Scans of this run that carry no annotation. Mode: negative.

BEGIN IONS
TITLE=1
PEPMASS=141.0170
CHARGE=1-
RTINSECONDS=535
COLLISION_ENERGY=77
59.0139 100
END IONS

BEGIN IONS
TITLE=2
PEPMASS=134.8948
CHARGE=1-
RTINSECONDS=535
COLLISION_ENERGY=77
97.9750 2
99.9258 16
134.8949 100
END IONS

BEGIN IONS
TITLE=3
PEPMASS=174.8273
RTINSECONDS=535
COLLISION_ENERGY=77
41.6853 26
44.2860 31
73.8553 25
89.9146 28
122.2785 22
174.8290 100
END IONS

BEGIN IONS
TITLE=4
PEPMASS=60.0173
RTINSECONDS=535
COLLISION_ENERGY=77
60.0173 100
END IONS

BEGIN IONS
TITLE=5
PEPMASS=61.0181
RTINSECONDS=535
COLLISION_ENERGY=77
61.0181 100
END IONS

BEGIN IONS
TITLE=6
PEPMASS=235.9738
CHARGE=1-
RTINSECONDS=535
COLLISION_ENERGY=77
55.3893 14
57.4064 12
59.0140 100
78.7121 13
END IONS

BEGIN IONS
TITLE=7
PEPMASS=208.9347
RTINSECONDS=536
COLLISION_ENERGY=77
74.9421 97
113.5825 100
178.7411 96
182.7545 93
END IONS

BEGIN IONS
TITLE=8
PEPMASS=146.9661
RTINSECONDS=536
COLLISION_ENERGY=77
45.9935 4
61.9884 100
146.9664 1
END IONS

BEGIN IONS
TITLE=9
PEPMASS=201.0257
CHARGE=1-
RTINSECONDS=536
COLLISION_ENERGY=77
59.0139 100
113.0468 1
131.1147 1
157.0361 8
201.0255 6
END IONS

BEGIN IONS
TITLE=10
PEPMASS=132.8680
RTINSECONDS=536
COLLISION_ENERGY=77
93.1128 3
104.9900 4
108.1440 3
132.8681 100
END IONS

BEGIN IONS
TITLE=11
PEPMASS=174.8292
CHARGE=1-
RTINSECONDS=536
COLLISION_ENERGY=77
104.9307 40
113.9409 43
118.8595 35
174.8285 100
END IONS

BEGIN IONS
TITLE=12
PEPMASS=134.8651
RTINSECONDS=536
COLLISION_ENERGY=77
51.0214 3
99.9260 12
134.8657 100
END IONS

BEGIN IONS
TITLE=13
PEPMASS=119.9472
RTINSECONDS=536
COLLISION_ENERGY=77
61.9885 100
63.0378 5
END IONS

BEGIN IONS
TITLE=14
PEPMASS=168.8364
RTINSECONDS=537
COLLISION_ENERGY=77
48.7944 27
54.6429 25
55.5109 27
63.2352 25
69.5222 30
88.2348 26
121.1823 29
168.8369 100
END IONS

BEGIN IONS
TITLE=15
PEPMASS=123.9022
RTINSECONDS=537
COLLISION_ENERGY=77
42.8827 9
62.7874 8
94.0301 11
95.7069 9
95.7149 9
123.9024 100
END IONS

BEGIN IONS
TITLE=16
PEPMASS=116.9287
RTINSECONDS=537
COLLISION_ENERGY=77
46.0552 8
73.0300 11
99.9261 32
116.9288 100
END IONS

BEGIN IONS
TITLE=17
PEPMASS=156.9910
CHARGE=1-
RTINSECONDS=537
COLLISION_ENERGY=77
47.0451 3
52.9253 3
59.0140 100
END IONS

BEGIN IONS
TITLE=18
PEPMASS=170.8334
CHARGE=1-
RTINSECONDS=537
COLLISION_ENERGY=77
92.8702 30
122.9828 24
170.8339 100
END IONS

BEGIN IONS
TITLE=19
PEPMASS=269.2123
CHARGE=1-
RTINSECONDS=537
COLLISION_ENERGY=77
126.6047 31
131.9787 35
134.3571 33
269.2137 100
END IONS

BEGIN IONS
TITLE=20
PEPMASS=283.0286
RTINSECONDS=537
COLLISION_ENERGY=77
59.0139 100
201.0268 42
271.0992 31
END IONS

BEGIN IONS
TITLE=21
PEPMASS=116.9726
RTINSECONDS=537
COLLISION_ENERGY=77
48.9124 21
73.0297 48
99.9262 100
END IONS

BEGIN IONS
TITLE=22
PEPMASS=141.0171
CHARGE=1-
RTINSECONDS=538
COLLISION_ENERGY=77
59.0139 100
END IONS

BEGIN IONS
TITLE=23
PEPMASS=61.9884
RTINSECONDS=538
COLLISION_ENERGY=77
45.9935 8
61.9885 100
END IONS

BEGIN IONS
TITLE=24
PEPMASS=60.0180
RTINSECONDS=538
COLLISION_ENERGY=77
60.0173 100
END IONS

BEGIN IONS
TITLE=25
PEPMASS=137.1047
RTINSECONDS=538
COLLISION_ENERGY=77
47.1022 17
51.1515 21
72.1928 19
94.9808 24
137.1048 100
END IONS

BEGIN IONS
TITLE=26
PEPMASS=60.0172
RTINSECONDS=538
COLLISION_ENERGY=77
60.0173 100
END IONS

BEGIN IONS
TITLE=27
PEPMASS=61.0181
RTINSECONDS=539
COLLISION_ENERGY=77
46.0405 1
61.0182 100
END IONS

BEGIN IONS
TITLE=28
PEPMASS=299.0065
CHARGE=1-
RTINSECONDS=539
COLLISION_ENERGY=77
59.0140 100
217.0051 71
234.7535 66
256.8863 62
END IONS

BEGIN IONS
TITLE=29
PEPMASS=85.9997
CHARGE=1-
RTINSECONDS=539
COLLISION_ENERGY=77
40.0069 71
62.9274 29
69.0882 30
85.9999 100
END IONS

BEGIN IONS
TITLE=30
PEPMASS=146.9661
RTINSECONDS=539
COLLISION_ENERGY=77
45.9935 3
61.9885 100
END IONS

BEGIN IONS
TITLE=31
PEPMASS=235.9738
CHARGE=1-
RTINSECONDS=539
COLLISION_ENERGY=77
52.9669 15
59.0139 100
68.9026 13
83.9017 13
100.8593 14
133.9624 13
152.1859 14
END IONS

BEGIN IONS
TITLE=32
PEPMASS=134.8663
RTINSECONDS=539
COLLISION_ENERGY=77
41.3829 4
53.4777 4
57.9213 3
103.8005 4
134.8657 100
END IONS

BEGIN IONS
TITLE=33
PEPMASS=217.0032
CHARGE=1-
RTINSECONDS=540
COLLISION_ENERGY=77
59.0139 100
132.9815 2
174.9926 31
217.0032 13
END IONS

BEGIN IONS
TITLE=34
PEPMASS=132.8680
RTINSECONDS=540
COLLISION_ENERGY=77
40.6096 3
43.7096 4
44.0948 4
51.0134 4
56.6709 3
61.8334 3
70.7005 3
90.7987 4
104.6212 4
107.4042 4
124.1925 4
132.8681 100
END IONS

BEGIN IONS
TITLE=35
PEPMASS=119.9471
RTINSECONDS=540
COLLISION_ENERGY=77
45.9936 10
51.1283 7
61.9885 100
END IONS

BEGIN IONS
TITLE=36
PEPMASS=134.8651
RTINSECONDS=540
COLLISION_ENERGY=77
48.5944 3
55.1430 3
56.4574 4
59.2042 3
75.4579 3
95.0970 4
134.8655 100
END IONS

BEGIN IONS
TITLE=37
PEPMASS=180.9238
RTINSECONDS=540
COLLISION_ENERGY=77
42.1847 23
42.2809 21
52.4346 20
54.4146 28
55.2556 23
63.8493 22
83.0253 100
94.9487 25
112.9240 27
END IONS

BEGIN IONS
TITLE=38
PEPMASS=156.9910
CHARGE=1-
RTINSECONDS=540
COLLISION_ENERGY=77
59.0139 100
92.0330 4
97.0832 4
END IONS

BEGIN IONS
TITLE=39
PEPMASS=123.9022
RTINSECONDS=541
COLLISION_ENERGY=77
40.2943 8
42.7627 8
46.5941 6
53.6595 7
60.8535 7
123.9021 100
END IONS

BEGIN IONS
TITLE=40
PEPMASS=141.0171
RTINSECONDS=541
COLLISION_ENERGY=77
59.0139 100
END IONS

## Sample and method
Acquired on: Thermo Orbitrap Exploris 240
This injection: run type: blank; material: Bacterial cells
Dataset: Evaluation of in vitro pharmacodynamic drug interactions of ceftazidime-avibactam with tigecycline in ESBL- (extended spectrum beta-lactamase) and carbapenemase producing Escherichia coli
